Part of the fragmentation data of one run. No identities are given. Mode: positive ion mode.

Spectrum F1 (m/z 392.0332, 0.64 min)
mass = { 376.2602,375.2553,332.0461,331.0418,288.0653,287.0596,270.0475,269.0397,226.0625,208.0523 };
relInt = { 32.03,28.44,100.00,14.31,23.88,12.44,10.05,12.04,11.04,10.59 };

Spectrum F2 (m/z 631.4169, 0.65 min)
mass = { 631.4153,437.1961,346.2050,345.2017,344.2138,344.1901,287.1466,256.1704,167.0867,59.0638 };
relInt = { 28.27,15.98,20.94,34.42,12.13,10.41,7.34,86.96,100.00,8.64 };

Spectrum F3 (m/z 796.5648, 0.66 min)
mass = { 796.5740,425.1337,421.3158,419.9799,414.2149,404.2979,398.2444,376.2598,372.1550,302.1824 };
relInt = { 11.43,3.71,100.00,3.24,8.37,1.16,1.15,46.19,2.36,1.88 };

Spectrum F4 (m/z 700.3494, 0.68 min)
mass = { 700.3450,415.2186,414.2153,286.1436,201.0551 };
relInt = { 6.62,62.30,50.54,100.00,7.42 };

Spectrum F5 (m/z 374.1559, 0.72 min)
mass = { 374.1560,287.1481,286.1446,239.1151,177.0845,176.0824,148.0874,148.0501,133.0757,78.0356 };
relInt = { 100.00,3.86,0.99,0.78,1.27,26.46,3.16,14.11,1.03,0.68 };

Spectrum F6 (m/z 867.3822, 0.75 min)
mass = { 476.3588,453.1689,414.2191,393.2815,376.2620 };
relInt = { 2.29,100.00,1.07,4.33,28.15 };

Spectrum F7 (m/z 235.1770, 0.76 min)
mass = { 235.1782,218.1116,179.1087,161.0602,156.9896,149.0643,136.9387,133.0656,86.0983,57.0726 };
relInt = { 100.00,3.94,7.68,13.43,1.71,1.97,1.85,4.15,32.74,2.72 };

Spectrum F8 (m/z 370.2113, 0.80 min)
mass = { 370.2102,314.1219,312.1588,311.2193,227.0726,169.0692,141.0726,112.0787,85.0295,59.0628 };
relInt = { 76.65,13.42,100.00,6.48,50.05,28.23,10.20,5.03,13.24,90.45 };

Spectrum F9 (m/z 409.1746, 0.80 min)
mass = { 409.1753,392.3326,392.3126,392.2532,374.2436,332.0580,308.2010,224.1381,207.1146,57.0733 };
relInt = { 100.00,1.52,1.37,48.51,15.49,1.12,15.47,2.53,2.48,1.39 };

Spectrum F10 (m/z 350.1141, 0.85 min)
mass = { 350.1166,333.2529,333.1979,259.1793,251.1489,246.0520,195.0325,156.1105,113.0596,100.1113 };
relInt = { 73.73,100.00,8.18,7.39,2.03,2.68,1.79,2.13,5.91,7.48 };

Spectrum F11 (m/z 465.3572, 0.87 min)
mass = { 465.3551,448.2100,447.3402,429.3323,392.1469,391.1422,354.1922,195.0329,165.0287,59.0628 };
relInt = { 10.71,100.00,4.18,6.05,4.31,3.55,13.56,3.70,3.98,4.02 };

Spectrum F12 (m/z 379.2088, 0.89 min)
mass = { 345.0287,318.9649,280.1103,279.0909,258.9599,256.9748,232.9724,214.9538,196.9478,149.0234 };
relInt = { 25.85,10.66,16.65,13.29,16.00,25.51,15.19,100.00,13.96,23.94 };

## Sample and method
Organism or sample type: Homo sapiens
Time: baseline before first ECT
Method: QTOF positive mode
Treatment: electroconvulsive therapy
Clinical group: treatment-resistant depression
Material: blood plasma
Dataset: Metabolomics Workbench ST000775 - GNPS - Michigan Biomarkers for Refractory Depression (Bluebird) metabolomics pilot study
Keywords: Metabolomics Workbench, ST000775, MS analysis
